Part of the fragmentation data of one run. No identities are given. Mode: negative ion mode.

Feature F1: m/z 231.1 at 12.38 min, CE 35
142.5	100
190.3	60
210.4	27

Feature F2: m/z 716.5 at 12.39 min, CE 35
252.5	8
254.5	57
280.8	100
387.0	4
387.8	11
388.8	4

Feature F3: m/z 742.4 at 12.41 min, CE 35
280.6	100
477.8	6
742.3	4

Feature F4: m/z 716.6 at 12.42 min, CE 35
252.8	19
254.4	100
255.0	11
280.3	51
386.5	8
386.8	16
387.5	19
387.9	14

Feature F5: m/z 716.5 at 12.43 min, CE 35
252.6	13
254.6	89
255.8	6
280.7	100
282.6	9
283.8	4
411.3	5
451.8	20
477.6	6
716.1	47

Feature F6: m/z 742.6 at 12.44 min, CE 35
280.6	100
459.7	4
477.7	31
742.2	14

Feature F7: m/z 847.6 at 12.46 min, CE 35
648.2	100
649.5	39
651.6	22
664.5	17
847.4	39

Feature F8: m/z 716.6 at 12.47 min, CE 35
252.7	5
254.7	73
280.5	100
281.6	5
387.9	9
433.8	4
451.7	5
477.7	11

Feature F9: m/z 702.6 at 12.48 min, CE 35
280.6	62
281.8	33
324.5	71
402.7	38
437.5	100
456.2	19
460.3	38
482.3	29
642.5	38
682.7	90

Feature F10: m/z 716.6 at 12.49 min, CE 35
252.6	6
254.7	71
280.6	100
282.5	22
386.7	7
451.7	11
477.7	15
630.8	5

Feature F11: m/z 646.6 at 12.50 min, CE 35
347.0	31
348.8	14
363.8	51
364.7	55
367.0	49
382.4	12
389.8	100
391.8	85
403.9	23
434.6	6
454.3	9
472.9	14
566.7	5
613.9	17
616.4	42
626.6	9

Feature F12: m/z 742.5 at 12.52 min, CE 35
139.4	6
280.5	100

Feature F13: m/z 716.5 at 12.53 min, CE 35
254.5	100
255.3	5
280.6	97
387.6	23
490.6	10

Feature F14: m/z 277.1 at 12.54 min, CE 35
128.5	7
132.2	10
146.2	14
162.2	5
172.4	33
183.5	6
189.5	22
192.4	100
193.2	17
196.6	17
216.5	17
228.4	13
232.6	47
234.2	45
235.9	23
236.5	13
248.3	7
256.4	56

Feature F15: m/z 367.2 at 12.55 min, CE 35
198.5	18
214.4	15
216.4	13
218.3	19
220.4	18
222.4	39
242.4	52
262.5	27
266.2	13
282.4	20
298.3	35
302.6	12
306.4	100
318.5	14
320.5	18
326.4	78
346.5	84
348.4	13

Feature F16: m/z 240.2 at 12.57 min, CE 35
130.6	12
143.6	12
152.2	17
154.2	22
155.3	30
171.3	52
179.8	9
181.2	29
193.6	17
195.4	37
196.1	24
197.3	93
199.2	9
199.7	8
211.3	16
219.4	21
223.4	100
240.2	18

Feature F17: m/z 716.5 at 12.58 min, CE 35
252.5	5
254.7	26
280.7	100
282.5	4
386.7	5
387.1	10
387.6	30

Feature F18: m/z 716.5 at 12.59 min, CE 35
139.4	8
252.5	10
254.6	92
280.6	100
387.5	6
451.8	10
478.0	6
716.3	46

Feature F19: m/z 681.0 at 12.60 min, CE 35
310.3	16
340.3	72
356.5	60
378.5	12
379.6	8
392.7	100
396.5	16
406.5	36
412.3	24
450.6	36
470.6	20
474.3	20
476.5	40
496.8	44
515.6	24
580.6	24
600.7	20
634.1	8

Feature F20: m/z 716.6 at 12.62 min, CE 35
254.6	66
280.5	100
281.7	6
282.6	5
387.8	5
451.7	10
716.3	43

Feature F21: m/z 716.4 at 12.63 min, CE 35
252.6	38
254.7	86
280.6	100
282.9	14
324.5	5
451.8	22
477.8	14
716.2	60

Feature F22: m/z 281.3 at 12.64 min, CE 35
144.8	52
152.3	7
154.2	17
196.3	10
209.0	7
212.2	72
220.3	100
240.4	86
241.3	21
260.4	59

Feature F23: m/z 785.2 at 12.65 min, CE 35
400.3	45
418.5	32
426.5	49
440.5	29
464.4	41
468.5	39
472.5	30
480.3	33
492.6	48
516.4	33
520.6	43
536.5	42
576.8	43
600.5	61
640.7	33
764.7	49
784.8	100
785.5	58

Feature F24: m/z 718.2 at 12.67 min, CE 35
252.5	41
254.6	82
255.7	32
280.9	23
281.4	34
281.8	77
282.7	27
347.9	21
391.4	25
396.3	18
400.6	36
403.5	14
445.7	21
473.5	21
553.7	18
577.4	18
594.0	54
718.2	100

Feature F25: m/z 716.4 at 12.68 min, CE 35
254.5	74
280.6	100
281.7	5
451.7	23
716.3	61

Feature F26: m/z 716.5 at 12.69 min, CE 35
252.4	8
254.5	71
280.6	100
281.9	5
282.7	5
421.9	9
433.6	5
451.6	20
468.5	5
716.2	49

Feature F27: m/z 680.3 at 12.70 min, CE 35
344.4	100
383.6	38
539.3	12

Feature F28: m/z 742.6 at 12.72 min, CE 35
280.6	100
459.6	7
477.7	21

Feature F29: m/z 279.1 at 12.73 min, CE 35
133.9	22
146.8	16
158.4	56
176.2	12
182.0	25
190.5	9
194.8	22
210.3	50
218.3	53
230.5	6
238.3	100
258.3	59
279.1	50

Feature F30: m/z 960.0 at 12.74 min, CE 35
315.5	100
322.5	77
344.3	31
406.3	36
421.3	33
444.8	46
505.4	36
541.4	33
547.5	31
549.6	38
563.5	41
595.6	44
617.1	33
625.7	85
627.8	31
635.5	69
733.7	92
779.6	44

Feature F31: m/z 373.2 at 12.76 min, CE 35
172.6	8
204.7	9
208.5	18
228.4	49
244.4	10
248.4	43
268.4	25
272.5	11
288.4	9
292.3	16
304.5	32
306.1	7
312.5	65
318.4	9
324.6	14
332.4	89
344.4	9
352.4	100

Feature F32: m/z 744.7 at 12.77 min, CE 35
280.6	100
281.6	16
282.6	38
398.0	11
432.3	4
479.7	30
515.4	7
540.5	14

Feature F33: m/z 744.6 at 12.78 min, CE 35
254.5	6
280.6	100
281.6	6
282.7	38
308.9	5
479.7	19
500.5	12
744.3	24

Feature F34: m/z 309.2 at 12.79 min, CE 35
151.5	21
203.0	17
204.4	100
224.5	8
309.0	17

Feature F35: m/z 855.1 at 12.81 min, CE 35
298.1	39
304.7	52
318.3	30
358.2	31
363.9	100
476.5	34
494.5	39
500.6	34
506.5	33
522.5	38
524.4	49
530.4	54
566.5	59
582.9	33
590.6	48
610.7	72
794.7	57
854.8	62

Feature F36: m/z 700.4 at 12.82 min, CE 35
252.7	13
254.6	44
280.6	100
281.4	6
374.6	7
417.7	26
435.7	63
437.1	5
461.7	24
700.2	15

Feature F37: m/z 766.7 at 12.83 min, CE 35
258.7	8
282.6	7
302.6	100
304.8	6
424.4	7
454.2	4
479.7	20
766.4	11

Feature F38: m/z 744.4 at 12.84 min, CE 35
280.6	100
282.6	26
308.7	7
310.2	19
403.5	4
479.9	14
744.2	28

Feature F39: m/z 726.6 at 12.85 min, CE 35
280.7	100
443.7	29
461.8	88
726.2	15

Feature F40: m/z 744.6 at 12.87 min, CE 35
252.8	6
280.7	100
282.6	41
283.8	5
308.5	8
461.6	5
479.9	25
518.9	5

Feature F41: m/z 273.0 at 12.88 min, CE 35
142.3	25
160.5	7
166.2	49
168.4	63
170.4	24
171.1	11
180.5	25
188.4	17
192.5	31
204.0	10
204.6	28
208.4	43
212.4	39
222.4	7
226.4	18
228.7	14
232.4	100
252.2	71

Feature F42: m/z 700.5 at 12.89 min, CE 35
254.5	21
280.6	100
281.9	5
374.7	5
417.7	15
435.7	39
461.8	14

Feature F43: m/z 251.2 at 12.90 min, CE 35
121.4	13
165.2	40
170.2	33
178.5	50
179.0	17
186.3	13
190.6	13
202.4	13
210.4	60
222.2	100
223.1	10
230.6	93
236.0	10
251.3	13

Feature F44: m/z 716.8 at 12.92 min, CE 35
252.6	21
254.6	59
280.6	100
281.8	9
282.6	9
328.5	7
370.5	5
386.7	7
388.1	6
451.6	28
477.8	8
502.5	5
676.3	4

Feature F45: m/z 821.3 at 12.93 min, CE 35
312.6	71
332.5	24
342.5	100
344.4	71
358.4	47
376.5	29
408.5	71
438.0	24
460.6	88
493.5	35
548.2	35
558.3	82
566.6	35
596.6	88
636.5	71
664.6	47
753.0	71
780.8	35

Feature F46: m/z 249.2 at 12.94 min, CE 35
112.1	17
116.3	30
148.1	4
176.5	42
184.5	10
200.3	40
204.2	40
204.8	47
208.5	28
220.3	38
228.3	100

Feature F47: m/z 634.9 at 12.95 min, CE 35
300.5	27
310.4	26
322.4	19
350.6	28
402.5	22
430.3	19
450.4	60
462.6	20
470.3	20
490.5	21
510.4	20
514.5	23
534.5	27
554.7	23
574.6	18
594.6	30
614.6	21
634.7	100

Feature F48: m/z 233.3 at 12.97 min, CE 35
146.2	27
147.4	49
150.2	6
165.4	41
168.0	17
172.4	31
186.4	99
192.6	100
204.3	45
205.2	19
212.4	90
214.2	62
233.5	51

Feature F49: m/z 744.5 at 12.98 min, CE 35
280.6	100
281.7	7
282.7	42
479.7	15
580.6	7
744.2	21

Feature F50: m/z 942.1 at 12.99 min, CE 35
689.6	100

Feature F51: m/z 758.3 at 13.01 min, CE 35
254.5	45
280.6	28
308.8	23
310.7	19
336.7	100
340.3	16
403.4	17
435.6	48
460.4	19
461.7	20
463.7	16
493.7	21
496.5	19
533.5	19
697.8	21
700.2	37
738.3	23
758.1	86

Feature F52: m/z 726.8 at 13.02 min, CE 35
280.6	100
281.5	4
443.8	17
461.7	43

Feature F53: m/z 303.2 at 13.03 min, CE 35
154.3	57
168.5	4
196.4	100
214.5	8
216.6	5
238.2	21
238.5	22
242.5	8
256.1	7
256.6	11
262.3	4

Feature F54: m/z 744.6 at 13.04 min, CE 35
280.5	100
282.7	27
479.8	16

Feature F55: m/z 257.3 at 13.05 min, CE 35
136.3	9
154.3	100
196.3	98
216.3	4
238.3	8
257.3	6

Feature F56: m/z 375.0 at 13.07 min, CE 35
210.2	6
228.4	6
230.5	6
238.4	6
250.5	6
254.4	9
270.3	9
290.4	8
306.5	17
308.3	6
310.5	8
314.4	58
326.5	7
328.6	8
330.6	7
334.4	51
354.4	100
356.3	15

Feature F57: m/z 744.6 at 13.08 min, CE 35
280.6	100
282.6	57
461.7	9
479.7	15
744.2	7

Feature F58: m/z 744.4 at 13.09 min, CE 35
280.6	100
282.6	44
283.2	6
308.7	9
461.5	5
477.7	7
479.9	50
744.2	57

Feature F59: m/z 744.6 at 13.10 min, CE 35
280.6	100
281.6	33
282.6	25
284.2	4
479.8	36
744.3	23

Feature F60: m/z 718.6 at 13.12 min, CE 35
214.1	15
254.6	100
255.9	40
479.4	90

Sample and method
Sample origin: Mus musculus
Acquired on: ABI Sciex 5500 QTrap
Sample: method: EMS with IDA, negative mode, C18; time: embryonic day 18.5; material: embryonic eye lens; genotype: wild type; sample source: Eye lens tissue; chromatography: Reversed phase; Thermo Accucore C18 (100 x 4.6mm, 2um)
Dataset: Deficiency in glutathione peroxidase 4 (GPX4) results in abnormal lens development and newborn cataract
Repository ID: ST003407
